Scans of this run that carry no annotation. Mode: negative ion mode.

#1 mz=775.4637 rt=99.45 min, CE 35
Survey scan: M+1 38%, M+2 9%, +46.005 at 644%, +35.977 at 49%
mz,intensity
249.2490,14
271.3133,20
289.2936,65
307.2345,14
495.3973,17
506.3408,17
507.5081,26
521.2889,17
525.1224,29
604.4368,14
707.2841,25
713.5224,19
717.2972,27
729.7290,18
730.3663,21
755.0433,14
757.2598,100
758.0046,21

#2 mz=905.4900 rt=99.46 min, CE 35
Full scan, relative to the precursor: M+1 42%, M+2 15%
mz,intensity
418.9495,46
471.3442,43
507.7161,95
561.7256,71
581.9800,44
694.0018,100
703.5286,32
707.7991,26
735.5246,28
755.1006,46
781.0013,63
785.0964,65
843.5637,41
846.9505,95
884.9827,36
885.6134,65
886.9345,34
887.6151,79

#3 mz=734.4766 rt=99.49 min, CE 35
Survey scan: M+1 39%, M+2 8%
mz,intensity
277.3218,100
278.2442,32
474.3101,10
475.2914,11
483.0345,3
650.8159,2
674.7579,2
675.6723,4
681.4136,6
689.4066,3
691.4816,9
699.5011,5
716.6509,6
717.6453,4

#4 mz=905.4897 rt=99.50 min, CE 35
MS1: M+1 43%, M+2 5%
mz,intensity
591.6583,22
636.9110,18
649.9640,24
694.1453,21
703.8372,37
729.7225,30
741.4191,22
759.3618,34
817.2243,19
837.3804,28
842.8366,70
843.5927,44
845.3900,93
859.4854,16
861.5317,38
865.2262,24
886.1478,100
887.7076,34

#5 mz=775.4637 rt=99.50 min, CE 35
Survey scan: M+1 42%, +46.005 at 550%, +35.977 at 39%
mz,intensity
249.1199,19
289.2000,27
307.3034,31
413.4628,18
489.1558,23
517.3367,25
521.0579,30
525.4061,36
543.4833,28
644.0906,17
690.9059,20
701.5084,20
715.6760,22
729.5277,23
731.4726,32
754.9096,32
757.3910,100
759.3535,20

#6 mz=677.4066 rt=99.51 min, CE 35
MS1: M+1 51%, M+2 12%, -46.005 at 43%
mz,intensity
321.3730,6
555.5118,39
573.4397,13
579.8569,10
588.5844,9
591.8007,7
594.0217,14
613.1119,27
615.8021,29
617.4752,8
619.1013,15
631.1989,85
632.7969,24
633.8675,29
648.6073,12
649.5079,7
658.9424,22
659.7186,100

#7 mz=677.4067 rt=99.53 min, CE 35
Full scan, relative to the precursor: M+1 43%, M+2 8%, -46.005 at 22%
mz,intensity
445.3575,9
484.9894,9
533.3522,14
537.4759,22
555.3674,44
571.4016,11
573.1358,12
593.2369,19
612.7982,37
615.7728,66
617.3766,30
619.5153,15
631.3362,100
632.5136,24
633.6609,44
641.8671,33
645.3658,33
659.6205,94

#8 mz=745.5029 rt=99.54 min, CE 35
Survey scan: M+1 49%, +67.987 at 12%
mz,intensity
255.2964,100
280.3484,65
413.4658,15
414.4417,8
415.2064,9
416.3273,22
489.3151,15
507.1411,13
508.3322,17
509.3992,10
584.5466,11
600.6777,8
625.3169,9
681.9531,13
686.4666,36
700.4896,12
702.5617,9
728.1010,12

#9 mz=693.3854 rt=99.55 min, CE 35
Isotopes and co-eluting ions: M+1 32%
mz,intensity
207.1961,13
225.1243,7
253.1205,4
430.7242,3
443.1912,14
444.4794,4
461.2225,100
462.3237,28
489.0943,4
631.4786,3
632.5905,3
633.6760,4
635.8463,3
647.7228,2
649.7451,7
675.3817,10
676.4561,15
677.2098,2

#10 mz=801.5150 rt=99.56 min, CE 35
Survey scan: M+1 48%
mz,intensity
413.4191,25
414.3970,13
432.3621,20
487.3631,100
488.3573,57
490.3002,4
505.4196,86
506.3051,57
507.4451,7
552.4388,4
714.6767,3
728.5264,11
734.3152,25
738.7731,3
742.4342,4
756.4139,8
757.8238,12
783.6028,4

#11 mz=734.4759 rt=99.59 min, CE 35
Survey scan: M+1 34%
mz,intensity
277.3156,100
474.3945,13
481.3853,3
671.6277,3
715.5190,2
716.4737,3

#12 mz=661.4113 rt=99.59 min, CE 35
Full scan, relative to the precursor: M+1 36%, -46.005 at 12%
mz,intensity
297.0509,6
423.3834,9
462.7497,6
481.2623,10
499.3468,7
539.2071,50
550.8306,6
557.2348,6
579.5080,12
587.0220,11
597.1797,37
599.3517,8
615.2926,100
617.6603,11
641.2088,12
642.9503,14
643.5889,35
645.3743,8

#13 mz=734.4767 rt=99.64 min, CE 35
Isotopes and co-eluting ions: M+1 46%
mz,intensity
277.2712,100
279.1219,3
456.3152,2
474.2930,11
481.3226,2
714.8278,2
715.7519,6

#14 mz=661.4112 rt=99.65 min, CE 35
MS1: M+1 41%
mz,intensity
201.1980,7
255.1541,14
415.4532,5
423.4180,5
465.3707,6
481.3904,15
512.7741,5
521.2957,8
539.3212,14
557.0546,8
579.4863,9
589.1299,7
597.1574,34
599.8334,9
615.2087,100
619.4241,5
641.0071,7
643.6372,18

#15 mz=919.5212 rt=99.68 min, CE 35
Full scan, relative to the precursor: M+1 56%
mz,intensity
413.2682,5
431.2962,8
487.3760,10
505.3735,19
755.4962,6
773.5786,100

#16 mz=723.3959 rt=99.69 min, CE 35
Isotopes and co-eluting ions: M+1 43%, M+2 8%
mz,intensity
209.2036,33
249.2668,100
252.9538,17
279.1704,17
443.3485,9
445.3635,15
455.2303,10
461.3201,24
462.2252,20
467.0063,9
485.2123,18
521.4360,15
661.9347,9
663.6906,10
676.9636,97
679.2554,23
704.5976,23
705.3455,18

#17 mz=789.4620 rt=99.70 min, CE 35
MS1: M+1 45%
mz,intensity
227.1291,7
447.3375,4
533.2234,38
534.2600,4
537.3097,8
538.7305,8
539.3308,100
540.2766,6
551.2805,6
557.2816,4
613.7744,3
744.5518,2
745.5797,3
769.0707,2
771.1575,4
772.1595,5

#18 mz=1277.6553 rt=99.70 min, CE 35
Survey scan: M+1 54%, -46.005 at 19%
mz,intensity
501.9210,100
688.1917,52
818.7477,32
1042.0020,73
1124.7601,44
1226.9736,32
1234.3290,36
1247.5388,73

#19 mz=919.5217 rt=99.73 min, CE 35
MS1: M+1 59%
mz,intensity
413.3186,6
431.3575,7
487.4221,12
505.3171,18
755.4257,5
773.4423,100

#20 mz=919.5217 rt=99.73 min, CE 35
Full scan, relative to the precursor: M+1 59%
mz,intensity
413.3198,5
414.3287,4
431.2850,7
432.4042,4
487.1842,5
488.3375,9
505.2955,11
506.4142,10
756.5471,4
773.4611,27
774.5358,100

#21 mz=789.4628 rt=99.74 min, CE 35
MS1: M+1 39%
mz,intensity
226.9939,8
255.1923,3
533.2047,39
534.3393,7
537.2560,3
538.3289,6
539.3491,100
540.4235,8
551.3878,2
557.3061,4
661.6523,2
727.7102,2
745.2582,5
771.4321,3
773.6623,3
787.1874,2

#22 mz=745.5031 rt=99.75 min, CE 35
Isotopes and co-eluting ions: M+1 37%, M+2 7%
mz,intensity
256.2948,29
279.3357,100
391.1840,9
392.2089,8
415.1792,32
416.0847,6
439.1501,7
448.0626,9
490.5397,10
507.3535,22
508.3643,9
509.1716,15
682.1634,22
686.4298,32
696.7006,5
701.8570,7
727.7466,8
728.7111,11

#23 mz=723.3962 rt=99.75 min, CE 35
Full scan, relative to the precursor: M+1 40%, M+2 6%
mz,intensity
208.9963,26
249.1835,42
250.1257,43
446.2568,19
461.2977,32
469.1607,21
484.8665,25
543.5927,20
660.0942,19
663.7408,20
664.6061,43
676.8962,26
678.1506,75
689.7836,18
704.1342,20
705.5591,100
706.4151,53
707.1483,22

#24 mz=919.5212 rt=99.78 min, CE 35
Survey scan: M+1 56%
mz,intensity
413.2568,4
414.3414,3
431.2409,7
432.4730,4
487.3975,7
488.4069,6
505.3802,9
506.3622,13
755.7408,2
756.3891,5
773.4559,30
774.4594,100

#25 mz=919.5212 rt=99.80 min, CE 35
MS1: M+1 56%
mz,intensity
413.3636,3
414.4380,5
415.4524,3
431.7018,8
433.2409,7
487.3307,2
488.3782,6
505.1038,2
506.4221,6
507.3793,9
601.6103,2
757.5035,11
773.0498,5
774.3572,34
775.4261,100
861.6738,2
903.5117,3
904.5351,5

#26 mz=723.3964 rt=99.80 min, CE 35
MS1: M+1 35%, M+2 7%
mz,intensity
209.2038,43
210.2423,19
249.2563,40
250.3067,59
277.3005,20
279.2375,38
445.1160,32
461.5454,28
513.0905,18
567.6072,24
605.8938,19
634.7020,28
676.5891,21
677.4992,36
678.2213,100
704.3825,17
705.6392,89
706.7327,39

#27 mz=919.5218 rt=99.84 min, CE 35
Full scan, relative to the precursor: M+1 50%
mz,intensity
413.3845,6
414.4241,5
431.4962,6
432.3849,11
433.3662,6
487.3096,8
488.4907,4
489.4410,3
505.3015,12
506.5444,18
507.4025,18
757.5795,3
773.7302,15
774.7734,60
775.4833,100
811.6398,3
812.9183,3
902.8603,6

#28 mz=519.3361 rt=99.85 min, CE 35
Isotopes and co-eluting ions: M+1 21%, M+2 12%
mz,intensity
265.1153,14
475.2753,32
476.3455,11
477.4631,2
501.4250,100
502.4276,32
503.3373,38
504.4130,14

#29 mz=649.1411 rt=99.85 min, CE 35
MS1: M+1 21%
mz,intensity
373.2850,4
395.2905,4
494.3045,3
527.7581,4
562.9439,7
565.4737,5
581.2800,4
587.2736,4
588.1684,4
591.1907,9
594.2430,5
595.6819,9
603.2638,8
605.2014,100
629.2277,4
630.8414,9
631.5989,28
633.5467,3

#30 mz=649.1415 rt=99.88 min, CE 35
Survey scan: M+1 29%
mz,intensity
419.0975,8
421.5116,5
514.2067,7
537.3553,4
549.1245,6
565.3283,9
572.6299,8
587.7183,7
588.6890,5
589.5021,10
593.2722,10
595.2905,13
603.6690,29
605.1819,100
605.8578,11
613.3959,8
630.4946,21
631.5038,29

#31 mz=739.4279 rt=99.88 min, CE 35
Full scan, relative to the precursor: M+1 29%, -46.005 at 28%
mz,intensity
459.0472,2
481.5453,2
508.4867,2
611.2894,3
630.8737,5
650.9892,2
678.4967,8
679.4099,18
691.9012,3
693.3357,100
694.8162,3
719.0451,4
721.0499,5
721.8183,4

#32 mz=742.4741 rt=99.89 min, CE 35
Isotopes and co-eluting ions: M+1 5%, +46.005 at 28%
mz,intensity
253.0350,2
277.3486,13
278.2422,11
279.3380,4
412.2811,47
413.3433,6
483.5714,2
487.0882,4
505.2073,100
506.3168,82
658.1400,2
661.1093,2
696.2419,2
697.6832,3
698.6625,3
724.4166,7
725.0700,2

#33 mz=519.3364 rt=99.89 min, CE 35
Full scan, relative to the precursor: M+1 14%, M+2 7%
mz,intensity
265.1625,12
474.7849,2
475.3989,33
476.4059,9
477.5227,3
491.3000,3
501.4235,100
502.4147,29
503.3512,35
504.4213,13

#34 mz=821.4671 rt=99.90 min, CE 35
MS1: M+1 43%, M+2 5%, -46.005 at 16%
mz,intensity
248.9318,20
253.1685,10
418.3044,14
479.3843,15
509.6006,12
545.0277,12
574.7171,9
659.3375,15
753.4175,15
757.3757,21
763.3144,10
774.6432,20
775.5335,100
777.1878,22
785.4554,10
786.6324,11
802.6599,55
803.6601,81

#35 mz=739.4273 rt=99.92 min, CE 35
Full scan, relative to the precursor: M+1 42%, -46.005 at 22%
mz,intensity
279.2861,15
441.3293,2
469.4716,2
587.2027,2
608.2526,2
674.9792,4
677.5770,3
678.4394,17
679.5240,9
692.7647,8
693.3716,100
719.1172,3
720.5268,3
721.4983,6
725.4150,2

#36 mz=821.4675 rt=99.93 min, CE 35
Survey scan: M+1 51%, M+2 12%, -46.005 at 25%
mz,intensity
253.0952,13
277.1858,10
279.2111,13
289.1624,60
377.2766,14
507.2887,15
537.7003,23
543.3467,10
585.4083,14
644.8337,11
692.7565,12
705.0762,10
729.4243,21
757.2393,19
761.7567,16
775.1962,100
777.7491,36
803.6823,59

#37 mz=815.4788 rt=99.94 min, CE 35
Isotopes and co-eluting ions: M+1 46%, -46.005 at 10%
mz,intensity
239.1432,5
309.3384,8
535.3148,46
536.6971,32
537.3872,100
560.7457,15
561.4041,87
562.4498,17
563.4839,26
564.1511,9
579.6007,5
741.8381,5
753.7795,5
755.3636,7
771.7929,7
794.9822,6
796.3769,6
797.3271,14

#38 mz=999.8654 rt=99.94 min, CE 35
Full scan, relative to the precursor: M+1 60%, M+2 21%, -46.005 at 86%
mz,intensity
591.2755,6
668.5128,12
669.3149,72
721.4783,5
725.3154,13
845.8917,26
863.8436,12
881.3459,9
909.7990,8
915.0239,6
919.4550,10
957.0354,23
963.7683,14
969.4666,17
980.0818,14
981.6426,100
982.5869,54

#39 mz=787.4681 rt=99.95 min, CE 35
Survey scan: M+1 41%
mz,intensity
225.1196,13
456.3551,4
485.5765,3
519.8318,3
531.3294,35
532.7487,4
537.3776,100
538.3707,9
555.5273,4
573.4261,3
643.0904,5
700.7003,4
703.4509,4
741.4586,5
743.0421,3
743.9073,12
751.1793,4
769.4071,16

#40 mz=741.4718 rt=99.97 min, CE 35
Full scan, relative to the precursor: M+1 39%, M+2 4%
mz,intensity
277.3435,11
280.2603,2
413.3477,2
505.3956,100
695.3654,5

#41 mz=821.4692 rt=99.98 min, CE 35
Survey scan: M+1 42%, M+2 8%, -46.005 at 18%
mz,intensity
289.3113,42
307.2808,8
353.9846,13
526.0121,20
659.9232,11
671.8159,9
706.1925,11
740.8197,9
757.6614,56
758.4544,26
762.0049,29
776.2973,100
777.5388,14
785.9106,10
786.5613,67
802.0934,10
803.3543,15
804.4704,30

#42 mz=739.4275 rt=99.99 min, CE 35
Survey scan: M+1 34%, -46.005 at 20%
mz,intensity
277.2000,2
279.2080,43
280.3310,4
283.1425,2
410.2471,2
459.1123,3
477.2853,4
505.5732,3
679.0831,4
680.3060,5
684.4689,3
693.3113,23
694.2673,100
695.4013,4
721.6053,8
722.6217,10

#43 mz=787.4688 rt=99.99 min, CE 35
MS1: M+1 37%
mz,intensity
225.2335,5
365.3575,4
520.6096,3
531.3849,29
532.3948,5
534.2785,3
537.3704,100
538.4925,11
641.6465,3
654.8535,9
709.4255,8
727.4586,10
741.9100,5
742.6747,5
766.9755,4
769.1595,10
769.8538,7
770.6949,3

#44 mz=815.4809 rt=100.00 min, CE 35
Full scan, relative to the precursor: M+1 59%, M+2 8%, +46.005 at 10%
mz,intensity
227.1276,6
533.2015,17
535.2663,61
536.3400,17
537.2888,100
538.3830,9
561.3712,68
562.6163,10
563.4566,27
565.4456,5
671.1725,7
681.1281,5
731.2170,5
741.5516,15
756.0521,7
757.6573,6
769.5388,6
798.0486,16

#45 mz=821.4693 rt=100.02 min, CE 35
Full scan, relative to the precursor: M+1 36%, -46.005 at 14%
mz,intensity
249.1398,11
289.1877,56
290.2337,18
307.2445,8
485.1368,7
508.3318,19
525.9193,16
544.3230,10
631.7493,6
652.6248,6
731.8210,7
758.2717,32
761.7881,18
775.6647,7
776.3867,100
786.3777,87
803.7184,16
804.5851,35

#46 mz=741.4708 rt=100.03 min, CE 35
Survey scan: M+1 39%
mz,intensity
279.2863,3
413.3141,2
505.3104,100
695.3192,11
697.4843,4
723.5414,3

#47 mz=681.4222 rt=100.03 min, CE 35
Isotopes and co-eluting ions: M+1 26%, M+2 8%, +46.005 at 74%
mz,intensity
211.1656,100
251.2279,70
274.9560,13
281.1455,22
380.9787,20
417.4367,14
429.3160,35
447.1807,48
507.5532,13
562.6747,13
617.3876,22
619.8199,21
621.7591,15
623.0466,19
634.9888,19
651.1436,13
662.9166,50
663.6989,43

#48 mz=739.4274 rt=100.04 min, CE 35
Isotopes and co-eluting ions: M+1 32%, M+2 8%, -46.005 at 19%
mz,intensity
279.3272,24
281.3527,3
455.3580,2
459.1635,3
460.3810,3
471.3131,2
477.3802,3
632.1354,3
679.4669,4
680.5901,3
681.6530,4
693.6724,25
694.4464,100
696.3815,3
709.6998,2
721.4774,3
722.4276,7

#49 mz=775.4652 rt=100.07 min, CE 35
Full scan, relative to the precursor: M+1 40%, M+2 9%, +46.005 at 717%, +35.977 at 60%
mz,intensity
289.3093,100
307.1625,19
495.5973,23
521.2086,14
525.1429,44
539.3412,20
543.3476,44
707.2750,14
712.8444,17
715.2393,14
728.5105,18
729.5447,33
730.9490,17
731.6774,20
739.2618,13
757.0053,54
757.7151,35
759.4877,20

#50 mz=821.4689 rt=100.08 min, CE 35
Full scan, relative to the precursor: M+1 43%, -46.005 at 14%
mz,intensity
249.1439,20
250.1545,19
272.1785,20
289.2342,40
291.2950,22
427.1315,17
527.4235,33
689.5674,29
722.1503,17
759.4412,70
762.9896,22
763.6591,16
776.4489,25
777.2571,100
786.4516,15
788.3932,17
805.0881,31
805.8226,21

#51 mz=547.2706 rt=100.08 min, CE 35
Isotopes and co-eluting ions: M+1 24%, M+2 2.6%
mz,intensity
179.0783,2
323.2968,4
339.3354,8
341.3176,17
351.2875,5
357.2793,15
369.3849,10
379.3531,2
405.2158,4
463.4294,3
503.4127,4
528.5595,4
529.2572,100

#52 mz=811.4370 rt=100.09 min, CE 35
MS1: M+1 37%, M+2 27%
mz,intensity
278.9464,25
289.1331,21
531.1539,100
533.3417,21
539.2141,14
555.3362,25
561.3761,30
620.0632,17
641.7434,18
717.6575,17
751.1205,16
766.4948,18
775.4164,22
778.4632,14
779.4927,98
792.6324,22
793.5576,47
796.6489,16

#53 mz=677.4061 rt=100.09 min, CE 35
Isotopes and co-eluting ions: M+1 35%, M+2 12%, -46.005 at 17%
mz,intensity
497.2775,14
511.7429,10
513.5471,6
537.5630,14
549.6221,7
555.3738,15
573.0978,6
577.5503,8
605.3820,9
613.1780,42
614.0053,7
615.6973,39
631.0493,100
632.3295,11
633.6203,34
641.5639,9
658.4888,8
659.6129,59

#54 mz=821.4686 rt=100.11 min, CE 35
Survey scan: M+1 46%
mz,intensity
279.2927,16
289.3147,37
290.3446,21
291.3220,19
454.0881,8
526.2462,10
527.2615,8
747.6109,9
758.8847,36
759.5391,14
775.2853,12
776.3949,12
777.2048,100
777.8458,11
778.9270,9
787.5695,12
804.8347,14
805.7673,23

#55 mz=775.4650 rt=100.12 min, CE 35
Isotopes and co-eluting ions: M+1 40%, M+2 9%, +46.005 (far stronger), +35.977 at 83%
mz,intensity
249.3156,46
289.2474,100
307.2953,41
485.2113,12
495.4192,23
506.3051,14
521.3272,19
525.2313,73
539.2538,13
543.3880,49
715.3837,12
717.6999,12
728.5308,11
729.6461,16
731.2685,18
755.0717,11
757.3713,88
759.4240,16

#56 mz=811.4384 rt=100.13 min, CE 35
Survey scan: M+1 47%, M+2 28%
mz,intensity
289.2914,40
531.3513,85
532.9394,26
533.5605,20
539.3625,24
555.0312,15
561.4132,24
677.4459,13
713.0182,13
743.3669,29
750.4493,14
757.4128,32
775.3311,33
778.7878,14
779.5406,100
780.5812,24
792.7081,16
793.4227,18

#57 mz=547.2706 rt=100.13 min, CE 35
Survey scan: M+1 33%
mz,intensity
167.1575,2
175.0673,5
179.0993,3
323.1976,5
338.1782,2
339.1793,7
341.2676,19
351.2446,5
356.2625,11
357.3374,18
369.3337,11
405.2763,4
501.4028,2
503.5419,6
529.2589,100

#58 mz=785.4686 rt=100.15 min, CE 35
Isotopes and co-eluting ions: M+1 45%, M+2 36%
mz,intensity
399.4087,11
429.2595,8
447.5104,11
491.5197,8
646.8257,9
707.2775,100
711.4987,9
724.5454,8
725.5731,8
739.1717,45
741.1038,25
742.1174,9
746.8459,12
748.9662,11
749.5741,11
766.6089,19
767.4987,21
771.6772,9

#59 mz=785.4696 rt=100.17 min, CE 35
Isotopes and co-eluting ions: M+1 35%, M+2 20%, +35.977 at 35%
mz,intensity
243.2232,5
277.2906,5
365.3681,6
431.3995,6
454.1726,6
455.3161,15
512.4124,5
540.6998,5
586.7976,5
623.5204,7
667.1083,4
669.2038,5
707.1974,100
711.3754,4
723.8392,6
725.4915,15
766.8152,14
770.6342,5

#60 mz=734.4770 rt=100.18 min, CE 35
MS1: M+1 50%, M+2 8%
mz,intensity
275.2520,2
277.2879,100
279.2708,7
456.3900,2
474.2429,14
481.3347,3
688.2979,5
689.6755,6
690.8210,3
715.6334,8
716.5522,2

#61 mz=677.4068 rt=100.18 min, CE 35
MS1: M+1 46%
mz,intensity
408.7341,6
445.2827,10
519.6082,7
549.1999,7
555.2508,37
573.5564,9
591.4760,9
593.1020,9
613.1147,45
615.6203,57
617.0432,6
623.2929,6
631.2768,67
632.7853,9
633.6124,34
645.3470,6
658.9557,23
659.6559,100

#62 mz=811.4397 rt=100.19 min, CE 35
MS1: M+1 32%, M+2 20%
mz,intensity
279.1574,20
293.0911,15
531.3682,77
532.4445,33
533.3793,100
535.3775,53
539.1258,30
559.4724,37
561.3508,22
562.3781,15
563.4435,19
762.4313,18
765.0508,12
776.0946,14
776.7224,16
779.6718,47
780.5253,53
792.8720,70

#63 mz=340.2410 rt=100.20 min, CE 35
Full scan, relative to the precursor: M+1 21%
mz,intensity
121.0059,4
149.0079,100
183.0043,23
184.1002,17
185.0129,7
188.0668,19
189.0413,8
203.1020,9
256.1282,34
271.2192,16
272.2660,3
295.3279,16
296.3337,6
321.2752,12
322.3106,9
323.0987,5
325.2549,9
340.2433,9

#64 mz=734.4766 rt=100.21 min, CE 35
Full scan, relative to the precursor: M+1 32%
mz,intensity
277.2242,100
474.2197,15
481.1724,3
482.3860,4
687.7391,2
689.8170,3
715.5810,10
716.6478,5

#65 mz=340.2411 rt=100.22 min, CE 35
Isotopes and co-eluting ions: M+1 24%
mz,intensity
149.0031,100
174.1033,3
182.9276,27
184.0566,17
185.1245,3
188.0224,19
189.0566,11
199.1395,3
203.1967,7
218.1112,2
256.2410,34
271.2228,21
272.2886,2
296.3487,6
321.3040,15
322.2679,9
323.1492,4
325.2443,6

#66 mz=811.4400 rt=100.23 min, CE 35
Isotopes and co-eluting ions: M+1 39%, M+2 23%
mz,intensity
279.0253,20
531.2745,100
532.3204,22
533.2863,67
535.4042,48
559.3711,37
561.3857,52
563.4066,63
751.5537,28
765.0870,18
766.1862,18
768.5161,19
776.4355,20
779.5018,69
780.5781,63
792.9354,53
793.7499,40
794.6376,23

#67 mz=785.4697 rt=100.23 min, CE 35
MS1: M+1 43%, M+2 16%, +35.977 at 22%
mz,intensity
225.1281,8
368.9935,4
454.3936,9
455.2697,10
456.1658,36
468.8087,4
477.0765,5
531.4467,31
533.2861,4
537.3945,100
543.3736,6
707.4922,13
708.1677,72
726.3752,37
740.0594,22
741.4595,12
748.3463,8
753.2715,4

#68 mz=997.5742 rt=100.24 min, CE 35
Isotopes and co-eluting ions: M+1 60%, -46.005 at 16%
mz,intensity
287.0283,34
541.0823,32
543.4190,12
605.4485,12
651.4188,33
665.7880,35
794.3845,24
881.0371,12
892.9465,17
948.9021,26
950.8652,29
952.9512,28
954.3630,26
961.4495,42
962.5068,11
976.9985,22
979.6472,31
980.7233,100

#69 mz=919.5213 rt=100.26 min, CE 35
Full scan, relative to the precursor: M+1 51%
mz,intensity
413.3107,5
431.3730,9
487.3491,9
505.4380,24
755.6323,3
773.5334,100

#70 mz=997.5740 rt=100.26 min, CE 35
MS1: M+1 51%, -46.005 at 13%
mz,intensity
537.9911,25
669.6185,28
685.4802,21
726.8019,25
776.9285,15
886.2212,59
895.6377,12
931.0548,18
932.8833,79
969.5554,17
977.1233,32
979.1670,71
980.8400,100

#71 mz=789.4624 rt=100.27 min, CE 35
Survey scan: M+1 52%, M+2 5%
mz,intensity
227.0969,7
532.2388,3
533.4448,41
537.3227,11
538.4859,15
539.3157,100
540.4191,8
551.0126,3
727.8371,3
731.7219,2
743.3707,2
744.6871,2
771.2205,4

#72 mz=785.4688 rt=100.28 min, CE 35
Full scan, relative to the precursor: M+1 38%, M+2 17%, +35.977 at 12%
mz,intensity
429.2463,4
441.2676,4
455.1553,7
456.3107,25
513.5439,4
530.6934,5
531.3231,27
537.3938,100
707.5057,4
708.3031,41
712.3736,4
723.4691,6
726.5138,31
740.4752,10
741.2320,4
748.7390,12
750.5945,9
767.2245,5

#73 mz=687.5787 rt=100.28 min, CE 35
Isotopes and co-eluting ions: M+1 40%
mz,intensity
280.2905,2
281.2908,11
423.4937,6
583.3563,2
619.6221,2
627.3679,4
641.7807,100
643.2839,6
651.4610,3
667.1497,4
669.3813,9

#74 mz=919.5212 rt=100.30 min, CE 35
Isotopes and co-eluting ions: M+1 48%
mz,intensity
413.4231,8
431.2941,12
487.2460,11
505.3580,22
755.4407,5
772.9956,7
773.6047,100

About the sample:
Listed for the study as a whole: Petroselinum crispum, blank sample
Instrument: LTQ-FT (Thermo Fisher Scientific)
Sample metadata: treatment: greenhouse grown, 34S labeled; cultivar: Paramount; tissue: shoot
Title: LC-MS analysis of parsley
